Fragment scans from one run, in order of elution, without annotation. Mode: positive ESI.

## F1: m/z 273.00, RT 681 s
255.1608:519 243.1248:844 232.0466:330 228.2008:655 227.1157:163 171.1101:425 169.0988:563 163.9675:555 159.0835:410 132.0835:747 129.0638:185 113.9542:231 105.0723:999 55.0520:241

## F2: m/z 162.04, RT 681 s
144.0652:51 116.0697:346 73.0281:999

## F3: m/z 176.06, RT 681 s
176.1547:444 176.0567:999

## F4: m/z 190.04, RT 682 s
190.1198:999

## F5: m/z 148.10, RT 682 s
130.0220:999

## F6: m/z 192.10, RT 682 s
192.1455:999

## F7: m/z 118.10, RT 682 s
91.0498:15 89.9383:79 76.9330:28 72.9362:238 71.9290:157 59.0717:280 58.0646:999 56.9395:18 56.0479:28 55.9332:72 55.9266:18

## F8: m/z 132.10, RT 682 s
103.9545:406 90.9347:570 89.9430:850 73.9379:514 72.9395:999 72.9285:680 71.9293:718 62.9282:711

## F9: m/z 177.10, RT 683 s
159.0777:109 149.0212:999 131.0824:296 121.0998:237 96.9572:509 72.9393:331 65.0357:104 55.0549:192

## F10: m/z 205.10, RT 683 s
177.0873:950 175.0735:492 159.1169:281 149.0979:999 149.0266:272 121.0978:164 91.0599:213

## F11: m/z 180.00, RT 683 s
151.0482:999

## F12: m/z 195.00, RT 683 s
177.0861:404 163.0737:840 152.0569:999 136.0423:473 135.1169:706 121.0342:779 108.0525:632 107.0556:105 95.0506:444 65.0361:449 55.0558:338

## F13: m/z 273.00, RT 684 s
255.2324:500 255.1535:999 252.1298:496 230.0313:316 214.0122:152 185.1277:567 159.1183:197 149.0968:127 146.1060:378 145.0951:502 142.0772:373 141.0791:371 91.0535:298 73.0264:267 55.0554:387

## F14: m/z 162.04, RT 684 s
116.0687:334 103.0401:39 73.0280:999 72.0452:49 70.0671:210 58.9396:44

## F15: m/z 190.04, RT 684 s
148.8952:999

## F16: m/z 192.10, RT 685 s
133.9044:999

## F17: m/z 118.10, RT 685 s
89.9390:155 72.9363:347 71.9320:109 59.0722:272 58.0652:999 56.0492:30 55.9338:91

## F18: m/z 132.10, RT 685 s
103.9520:305 92.0551:431 90.9419:999 89.9404:142 89.9337:852 73.9378:837 72.9387:511 72.9330:383 71.9254:381 62.9280:843

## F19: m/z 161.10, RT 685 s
133.0646:999

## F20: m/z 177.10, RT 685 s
151.0523:338 149.0180:896 131.0919:105 93.0328:88 91.0503:88 77.0356:322 65.0391:999 59.0513:70

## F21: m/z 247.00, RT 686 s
229.1595:369 229.1407:999 206.1012:140 201.1640:323 201.1276:277 197.1275:183 187.1386:178 185.1333:177 183.1068:220 171.0977:193 159.1051:164 157.0983:183 153.0906:121 128.0623:74 125.0946:145 119.0872:160 107.0780:67 105.0696:100 100.9572:229 97.1012:48 81.0677:59 55.0527:205

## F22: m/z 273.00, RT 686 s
255.2097:346 237.1677:999 181.1010:388 159.1194:182 157.1013:926 156.0821:360 128.0568:82 97.0982:213 93.0682:209 91.0556:69 81.0671:65

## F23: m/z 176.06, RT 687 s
176.0642:999 175.0580:64

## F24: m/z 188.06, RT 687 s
188.0647:999

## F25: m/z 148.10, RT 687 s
148.0903:999

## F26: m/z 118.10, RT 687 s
89.9410:54 89.9353:18 76.9323:33 72.9354:278 72.0800:32 71.9287:69 59.0730:349 58.8882:22 58.0653:999 55.9338:173

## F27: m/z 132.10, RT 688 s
102.9534:532 90.9398:999 73.9361:225 72.9336:783 62.9295:883 56.9352:247

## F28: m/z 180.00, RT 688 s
178.0799:999

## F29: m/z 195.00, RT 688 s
180.0900:494 167.0838:595 165.0665:485 163.0745:999 152.0748:340 135.1204:374 135.0477:642 121.0991:304 91.0530:176 81.0688:124 77.0365:606 65.0381:297

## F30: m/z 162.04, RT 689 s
134.0702:70 116.0721:439 73.0296:999 70.0653:160

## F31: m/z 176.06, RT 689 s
176.0627:999 117.0605:54

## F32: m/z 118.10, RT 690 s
89.9409:59 76.9332:35 72.9373:274 71.9295:100 59.0739:340 58.0657:999 56.0490:22 55.9342:70

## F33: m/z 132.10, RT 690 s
113.9559:715 89.9421:127 73.9331:77 72.9351:999 72.9277:153 71.9350:151 62.9277:397 56.9386:202 56.9338:135 55.9342:100

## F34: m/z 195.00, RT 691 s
180.0875:600 177.1384:744 177.1252:744 177.0886:149 167.0776:722 165.0715:933 163.0750:999 121.0207:246 105.0677:515 95.0478:436 93.0713:323 83.0857:102 79.0535:844 77.0363:785 65.0381:180 57.0672:730

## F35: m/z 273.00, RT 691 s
257.0562:177 255.1744:528 251.1844:349 243.1325:172 228.1961:999 208.9590:478 205.0970:316 199.1086:233 185.1360:300 171.1185:433 171.1074:288 169.1044:717 159.1157:834 133.0995:382 128.0567:499 119.0859:241 115.0601:473 113.9665:235 107.0860:570 91.0547:158 81.0732:298 72.9358:377

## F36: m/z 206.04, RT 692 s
150.0921:999 73.0317:697

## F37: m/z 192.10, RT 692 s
133.9088:999

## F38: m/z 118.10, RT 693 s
89.9389:83 76.9280:16 72.9358:488 71.9274:147 59.0723:368 58.0647:999 56.0503:10 55.9333:85

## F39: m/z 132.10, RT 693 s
103.9527:434 90.9387:659 90.8969:304 89.9369:302 73.9356:640 72.9344:999 62.9277:633

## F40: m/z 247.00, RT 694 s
229.1412:999 187.1470:31 171.1008:73 153.0857:83 145.0943:27 143.1075:54 131.0841:77 125.0956:276 107.0848:23 97.1017:155 55.0585:83

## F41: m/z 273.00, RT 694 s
255.2074:189 255.1898:142 255.1634:142 230.0251:90 228.1947:999 227.1759:178 221.9681:88 211.1708:150 211.1578:43 175.1515:157 167.1227:115 145.0968:71 129.0725:134 115.0527:32 83.0833:108 81.0730:53

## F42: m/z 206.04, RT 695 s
160.0978:999

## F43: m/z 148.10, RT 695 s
61.9276:999

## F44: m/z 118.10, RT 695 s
89.9381:96 76.9343:51 72.9360:345 71.9282:159 59.9289:19 59.0719:270 58.0653:999 56.0520:22 55.9342:107

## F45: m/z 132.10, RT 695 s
103.9528:586 90.9495:91 90.9410:732 90.9331:183 90.9026:411 89.9440:273 73.9405:330 72.9367:999 72.9310:614 71.9297:935 62.9314:536 55.9327:323

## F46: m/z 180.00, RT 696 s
180.1674:571 180.1460:999

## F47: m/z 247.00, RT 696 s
229.1984:164 229.1567:493 229.1424:999 229.0883:109 219.1516:161 212.1349:237 211.1322:210 201.1666:154 173.1357:48 171.1042:520 159.1179:91 143.0747:130 135.0776:84 125.0982:182 125.0606:40 97.1027:214 81.0699:98

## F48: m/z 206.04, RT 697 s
160.0939:999 91.0529:565 73.0276:169

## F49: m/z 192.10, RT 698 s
189.0695:999

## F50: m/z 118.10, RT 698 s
89.9371:185 72.9355:586 72.0796:95 71.9281:165 59.0733:327 58.0648:999 56.0486:47 55.9328:88

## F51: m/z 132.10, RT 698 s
103.9566:351 90.9772:164 90.9388:82 90.9031:657 89.9383:833 73.9374:999 72.9345:860 71.9297:365 62.9286:863 55.9324:129

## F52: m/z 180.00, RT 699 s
97.9879:999

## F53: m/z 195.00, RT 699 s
177.1455:471 177.0845:235 163.0729:226 149.1271:432 136.0523:413 135.0720:617 123.0436:589 119.0794:386 107.0817:732 91.0519:506 79.0548:315 65.0332:999

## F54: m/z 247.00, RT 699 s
229.1443:999 203.1033:25 201.0916:49 201.0786:74 171.1012:136 159.0779:66 155.0736:43 143.0659:83 133.0959:20 129.0662:39 125.0948:87 125.0575:19 124.0862:39 115.0567:74 97.1003:120 55.0534:26

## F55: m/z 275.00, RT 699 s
257.1732:999 231.1301:16 230.2001:24 175.9227:28 171.1000:528 153.0858:39 129.0662:83 126.0222:35 125.0979:196 119.0848:34 107.0849:54 97.0998:166 83.0855:38 81.0684:37 79.0542:28 67.0521:17 55.0549:50

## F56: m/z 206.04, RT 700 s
73.0273:999

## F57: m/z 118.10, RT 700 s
89.9400:155 76.9331:51 72.9372:422 71.9302:237 63.9291:16 61.9282:15 59.9268:45 59.0728:184 58.0648:999 56.0491:22 55.9338:114

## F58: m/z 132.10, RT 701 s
113.9630:269 92.0581:48 90.9374:481 90.9024:289 90.0505:191 89.9396:335 73.9382:702 72.9331:999 71.9297:635 62.9283:404 60.0542:156 55.9334:151

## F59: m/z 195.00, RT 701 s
177.1248:273 167.0733:795 163.0881:262 163.0752:458 156.9742:257 147.0520:497 140.9996:487 135.1162:119 135.0842:476 123.0803:341 95.0461:999 93.0654:494 81.0672:554 77.0427:270 57.0693:232 55.0552:875

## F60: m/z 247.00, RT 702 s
229.1468:999 173.0920:70 171.1025:228 157.1007:17 153.0883:33 143.0747:16 125.1071:30 125.0935:142 125.0558:45 97.1012:40 81.0673:36 79.0538:36 77.0377:12 69.0706:11

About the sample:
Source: Mus musculus
MS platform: ABI Sciex 5600 TripleTOF
Study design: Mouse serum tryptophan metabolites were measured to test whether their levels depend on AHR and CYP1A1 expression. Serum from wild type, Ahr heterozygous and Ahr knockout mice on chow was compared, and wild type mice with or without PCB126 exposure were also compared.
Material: serum
Treatment: none (chow diet)
Genotype: wild type
Run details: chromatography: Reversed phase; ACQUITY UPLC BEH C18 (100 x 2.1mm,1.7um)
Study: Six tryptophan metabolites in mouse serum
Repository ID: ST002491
